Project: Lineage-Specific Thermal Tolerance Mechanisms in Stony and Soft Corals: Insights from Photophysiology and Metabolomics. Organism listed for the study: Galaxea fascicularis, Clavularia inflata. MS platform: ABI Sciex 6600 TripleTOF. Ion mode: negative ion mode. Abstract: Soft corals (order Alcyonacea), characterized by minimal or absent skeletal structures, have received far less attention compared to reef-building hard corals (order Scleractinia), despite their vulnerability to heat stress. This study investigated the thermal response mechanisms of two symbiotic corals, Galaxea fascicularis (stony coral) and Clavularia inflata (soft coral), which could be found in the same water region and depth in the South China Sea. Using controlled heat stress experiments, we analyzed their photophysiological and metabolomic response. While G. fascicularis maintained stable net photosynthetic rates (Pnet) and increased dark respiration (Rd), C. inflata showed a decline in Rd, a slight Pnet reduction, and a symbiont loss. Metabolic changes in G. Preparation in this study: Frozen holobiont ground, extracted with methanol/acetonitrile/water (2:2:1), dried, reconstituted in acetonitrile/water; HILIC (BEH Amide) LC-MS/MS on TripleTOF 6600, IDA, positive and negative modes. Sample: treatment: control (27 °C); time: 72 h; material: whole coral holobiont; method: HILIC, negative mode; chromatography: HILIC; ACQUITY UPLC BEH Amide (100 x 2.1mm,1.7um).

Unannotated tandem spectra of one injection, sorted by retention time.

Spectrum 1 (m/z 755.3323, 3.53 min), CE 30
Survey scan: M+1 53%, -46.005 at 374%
peak_mz;int
397.1312;77
695.3062;999
695.3425;68

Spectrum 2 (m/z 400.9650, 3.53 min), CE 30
peak_mz;int
59.0157;220
240.0089;999
240.2803;333
240.9153;667
241.1103;445
242.8606;670
243.8165;336
244.1201;224
357.2157;135
357.2269;406

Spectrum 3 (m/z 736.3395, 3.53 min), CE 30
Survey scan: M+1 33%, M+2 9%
peak_mz;int
61.9884;999
275.2013;50
277.2001;25
398.1452;50
399.1329;65
400.1530;40
416.1619;41
417.1415;61
418.1639;31
676.3548;241

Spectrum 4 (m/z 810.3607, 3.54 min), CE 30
peak_mz;int
217.0074;999

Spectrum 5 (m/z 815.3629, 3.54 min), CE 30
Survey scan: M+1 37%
peak_mz;int
59.0103;48
141.0109;92
141.0272;55
437.1241;97
673.3306;301
695.3116;999
695.3366;326

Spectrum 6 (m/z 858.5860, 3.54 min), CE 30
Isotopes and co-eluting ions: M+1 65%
peak_mz;int
59.0130;36
858.5780;999

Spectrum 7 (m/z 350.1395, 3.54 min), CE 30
peak_mz;int
41.9999;194
59.0172;23
61.9875;223
127.0912;421
164.0661;383
169.0928;117
171.0781;351
172.0791;490
172.1085;999
202.0084;170
224.1180;268
225.1070;717
249.9690;189
265.1453;705
313.9480;53
350.1405;56

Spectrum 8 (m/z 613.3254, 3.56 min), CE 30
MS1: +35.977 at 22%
peak_mz;int
61.9887;26
152.9921;249
470.9651;146
485.2597;999
613.3250;166

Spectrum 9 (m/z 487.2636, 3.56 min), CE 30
peak_mz;int
59.0145;380
61.9914;133
201.0268;999
244.1404;88
302.1592;195
487.2603;609

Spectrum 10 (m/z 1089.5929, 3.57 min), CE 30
peak_mz;int
1089.5912;999
1089.6226;198
1089.7628;44

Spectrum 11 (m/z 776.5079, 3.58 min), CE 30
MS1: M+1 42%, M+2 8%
peak_mz;int
241.0111;6
746.3569;10
746.3828;17
758.3727;7
776.5101;999

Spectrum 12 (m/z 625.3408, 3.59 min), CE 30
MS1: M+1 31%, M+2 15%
peak_mz;int
397.1431;999

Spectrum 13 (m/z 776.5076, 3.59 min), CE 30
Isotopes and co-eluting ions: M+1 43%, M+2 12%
peak_mz;int
776.3965;14
776.5131;999

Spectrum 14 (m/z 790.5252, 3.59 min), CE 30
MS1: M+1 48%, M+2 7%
peak_mz;int
241.0126;5
776.5114;17
790.5276;999

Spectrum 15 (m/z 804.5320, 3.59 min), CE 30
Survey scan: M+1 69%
peak_mz;int
61.9920;22
730.5701;55
790.5193;221
804.5398;999

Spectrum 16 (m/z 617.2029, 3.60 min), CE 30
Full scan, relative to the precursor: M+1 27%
peak_mz;int
470.2146;999
497.1926;899
501.2250;290
529.2100;265
529.2218;696
572.9650;414

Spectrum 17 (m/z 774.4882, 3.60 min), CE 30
peak_mz;int
774.4977;999
774.5534;64

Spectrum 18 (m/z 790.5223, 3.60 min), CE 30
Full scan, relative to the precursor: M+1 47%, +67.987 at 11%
peak_mz;int
241.0066;6
787.9658;7
790.5256;999

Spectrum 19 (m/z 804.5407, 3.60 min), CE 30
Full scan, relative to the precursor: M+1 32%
peak_mz;int
61.9876;21
730.5796;36
790.5066;112
790.5249;168
804.5441;999

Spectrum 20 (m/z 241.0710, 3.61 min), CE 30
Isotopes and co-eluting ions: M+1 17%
peak_mz;int
59.0155;999
61.9870;146
99.9492;371
115.0286;598
158.9673;937
159.0159;234

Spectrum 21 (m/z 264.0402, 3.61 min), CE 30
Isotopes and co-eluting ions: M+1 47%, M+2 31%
peak_mz;int
61.9903;982
118.9674;544
178.0456;999

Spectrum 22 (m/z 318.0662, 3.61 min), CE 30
peak_mz;int
160.0146;556
244.0263;999

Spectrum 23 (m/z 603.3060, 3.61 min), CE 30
peak_mz;int
559.2967;999
603.3012;279

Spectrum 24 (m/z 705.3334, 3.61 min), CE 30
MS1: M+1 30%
peak_mz;int
71.0148;25
179.0554;39
247.1672;220
289.1779;238
397.1335;999
397.1878;118
415.1311;90
415.1542;376

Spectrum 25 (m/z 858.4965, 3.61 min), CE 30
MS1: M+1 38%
peak_mz;int
776.4604;84
776.5104;999
798.4679;523
798.4895;354
798.5182;57
798.5558;28
858.4921;572

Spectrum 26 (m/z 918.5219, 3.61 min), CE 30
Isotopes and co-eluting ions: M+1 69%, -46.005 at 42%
peak_mz;int
798.4537;49
798.4785;556
858.4695;295
858.5060;999
858.5385;128
858.5666;77
918.5302;133

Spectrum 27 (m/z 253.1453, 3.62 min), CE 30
peak_mz;int
59.0156;774
61.9894;297
174.9381;833
174.9527;999

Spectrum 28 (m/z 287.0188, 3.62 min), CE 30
peak_mz;int
59.0127;999

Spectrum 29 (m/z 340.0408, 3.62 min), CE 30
peak_mz;int
59.0134;306
178.9333;532
182.0440;537
248.9682;314
280.0156;999

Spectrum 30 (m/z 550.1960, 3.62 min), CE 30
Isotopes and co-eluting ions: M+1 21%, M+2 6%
peak_mz;int
175.0525;999
476.2986;499
520.2790;418

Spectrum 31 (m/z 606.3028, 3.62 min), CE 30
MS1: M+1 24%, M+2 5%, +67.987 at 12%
peak_mz;int
532.2766;999

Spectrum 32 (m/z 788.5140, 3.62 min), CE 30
peak_mz;int
788.3635;114
788.4685;29
788.5170;999
788.5593;43

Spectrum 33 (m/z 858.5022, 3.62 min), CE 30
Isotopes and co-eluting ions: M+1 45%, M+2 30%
peak_mz;int
776.5201;999
776.5677;33
798.4795;835
858.5029;569

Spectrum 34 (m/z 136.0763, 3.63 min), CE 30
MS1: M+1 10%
peak_mz;int
106.0425;999

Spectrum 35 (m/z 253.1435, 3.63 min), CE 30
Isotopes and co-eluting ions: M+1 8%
peak_mz;int
59.0166;83
61.9910;425
130.9461;62
174.9325;143
174.9411;999

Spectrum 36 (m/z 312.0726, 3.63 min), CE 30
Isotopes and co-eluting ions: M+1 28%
peak_mz;int
59.0156;135
80.9648;379
120.9986;116
136.9887;82
280.0461;999

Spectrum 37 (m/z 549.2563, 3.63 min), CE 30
peak_mz;int
549.2518;999

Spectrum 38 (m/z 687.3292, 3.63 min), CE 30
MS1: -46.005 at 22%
peak_mz;int
61.9898;58
245.1928;230
289.1747;999
397.1317;293
415.1509;150
687.3218;481

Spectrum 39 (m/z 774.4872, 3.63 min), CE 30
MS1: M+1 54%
peak_mz;int
774.4918;999
774.5509;51

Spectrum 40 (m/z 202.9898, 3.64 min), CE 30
peak_mz;int
59.0141;999
61.0187;22

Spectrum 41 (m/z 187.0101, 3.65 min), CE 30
peak_mz;int
59.0150;999
99.0149;92

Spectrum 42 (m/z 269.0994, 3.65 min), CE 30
peak_mz;int
59.0156;321
61.9909;329
89.0229;197
143.0211;999

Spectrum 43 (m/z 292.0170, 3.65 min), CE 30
peak_mz;int
42.0037;202
119.9813;855
137.9875;245
188.0474;999
230.9943;316
232.0320;317

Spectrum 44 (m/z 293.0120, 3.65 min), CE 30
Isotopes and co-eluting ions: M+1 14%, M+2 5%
peak_mz;int
43.0006;353
120.9794;329
138.9865;317
230.9938;999

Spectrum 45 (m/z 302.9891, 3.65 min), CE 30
peak_mz;int
59.0143;227
61.9894;310
129.0182;335
158.9584;496
159.0119;496
161.0099;999
203.0258;140

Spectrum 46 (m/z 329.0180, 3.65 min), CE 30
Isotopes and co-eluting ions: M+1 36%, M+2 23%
peak_mz;int
59.0152;535
143.0216;999

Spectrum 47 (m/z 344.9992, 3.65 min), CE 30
peak_mz;int
59.0131;819
61.9887;96
159.0349;999
201.0275;994
203.0298;868

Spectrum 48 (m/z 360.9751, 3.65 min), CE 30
peak_mz;int
59.0141;450
173.0056;122
173.0194;243
174.0167;122
201.0242;175
203.0118;132
203.0245;264
217.0023;999
282.9964;52

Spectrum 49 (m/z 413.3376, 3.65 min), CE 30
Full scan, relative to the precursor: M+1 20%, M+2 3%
peak_mz;int
59.0177;168
131.0813;999
173.0914;287

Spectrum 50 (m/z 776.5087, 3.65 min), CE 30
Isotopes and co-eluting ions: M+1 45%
peak_mz;int
241.0118;6
774.0359;16
776.5112;999

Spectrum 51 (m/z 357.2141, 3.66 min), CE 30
peak_mz;int
59.0144;392
130.0901;999
256.9908;468

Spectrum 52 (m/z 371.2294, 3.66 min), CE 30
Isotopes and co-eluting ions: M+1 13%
peak_mz;int
59.0113;449
130.0853;999
225.1632;438

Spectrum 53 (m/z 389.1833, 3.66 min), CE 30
peak_mz;int
59.0117;999

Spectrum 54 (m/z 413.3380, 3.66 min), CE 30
peak_mz;int
59.0140;447
131.0823;999
173.0855;574

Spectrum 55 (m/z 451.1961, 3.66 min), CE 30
peak_mz;int
145.0189;999
251.1184;789

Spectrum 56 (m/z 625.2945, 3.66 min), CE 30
peak_mz;int
485.2750;999

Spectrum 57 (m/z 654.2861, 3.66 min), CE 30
peak_mz;int
262.0081;51
594.2612;154
594.2805;999

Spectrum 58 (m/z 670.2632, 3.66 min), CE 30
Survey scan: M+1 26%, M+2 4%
peak_mz;int
295.9845;996
670.2646;999

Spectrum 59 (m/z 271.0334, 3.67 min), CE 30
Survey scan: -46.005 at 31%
peak_mz;int
129.0207;999

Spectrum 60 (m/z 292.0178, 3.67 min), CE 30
peak_mz;int
42.0032;479
119.9805;180
231.0028;999

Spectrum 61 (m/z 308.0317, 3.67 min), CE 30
peak_mz;int
248.0101;999

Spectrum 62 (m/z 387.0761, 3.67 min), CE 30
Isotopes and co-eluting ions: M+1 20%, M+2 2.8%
peak_mz;int
59.0145;999
200.0113;981
215.0354;763

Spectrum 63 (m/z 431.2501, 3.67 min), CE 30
peak_mz;int
130.0876;228
357.2261;942
369.2180;192
401.2350;999

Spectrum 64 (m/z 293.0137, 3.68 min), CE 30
peak_mz;int
68.9942;245
120.9768;648
138.9831;999
192.9260;410
221.1540;219
231.0077;896
236.1036;340

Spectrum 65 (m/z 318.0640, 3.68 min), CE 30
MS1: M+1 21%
peak_mz;int
59.0150;113
60.0143;38
149.0585;360
160.0123;249
229.0122;149
229.0180;298
244.0262;999
245.0073;231
245.0248;231
258.0244;158

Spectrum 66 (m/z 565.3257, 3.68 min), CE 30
peak_mz;int
61.9892;87
152.9909;591
153.0001;91
437.2495;230
437.2723;999
503.2827;165

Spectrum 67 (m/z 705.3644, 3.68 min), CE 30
peak_mz;int
59.0123;47
89.0242;195
101.0253;41
119.0343;28
125.0257;46
129.0541;58
179.0571;143
235.0870;47
271.1736;218
289.1816;999
307.1878;71
397.1163;61
397.1346;376
415.1457;571
415.1782;62

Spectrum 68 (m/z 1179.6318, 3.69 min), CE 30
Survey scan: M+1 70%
peak_mz;int
152.0354;111
817.3912;129
1119.5692;471
1119.5975;433
1119.6260;999

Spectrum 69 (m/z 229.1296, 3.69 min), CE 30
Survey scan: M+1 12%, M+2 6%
peak_mz;int
112.9887;999

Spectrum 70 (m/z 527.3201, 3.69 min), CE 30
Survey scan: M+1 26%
peak_mz;int
527.2999;136
527.3116;136
527.3296;999

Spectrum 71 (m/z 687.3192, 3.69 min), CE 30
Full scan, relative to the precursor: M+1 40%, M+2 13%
peak_mz;int
119.0336;52
235.0861;86
271.1667;190
289.1800;541
397.1393;310
415.1426;999
687.3118;303

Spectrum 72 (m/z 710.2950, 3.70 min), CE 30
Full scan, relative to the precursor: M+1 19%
peak_mz;int
61.9890;999
557.3430;444
603.2697;693
603.3041;693
606.2918;694
647.3156;239

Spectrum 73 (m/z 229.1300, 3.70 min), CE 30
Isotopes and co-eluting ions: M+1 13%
peak_mz;int
42.0008;392
121.0667;999

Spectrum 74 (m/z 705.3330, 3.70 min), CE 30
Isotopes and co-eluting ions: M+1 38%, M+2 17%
peak_mz;int
83.0129;30
83.0481;45
89.0256;101
101.0254;66
119.0302;90
143.0309;79
143.0712;39
161.0500;63
161.1360;21
179.0533;99
253.0860;26
271.1452;136
271.1678;68
289.1793;999
397.1336;886
415.1462;654
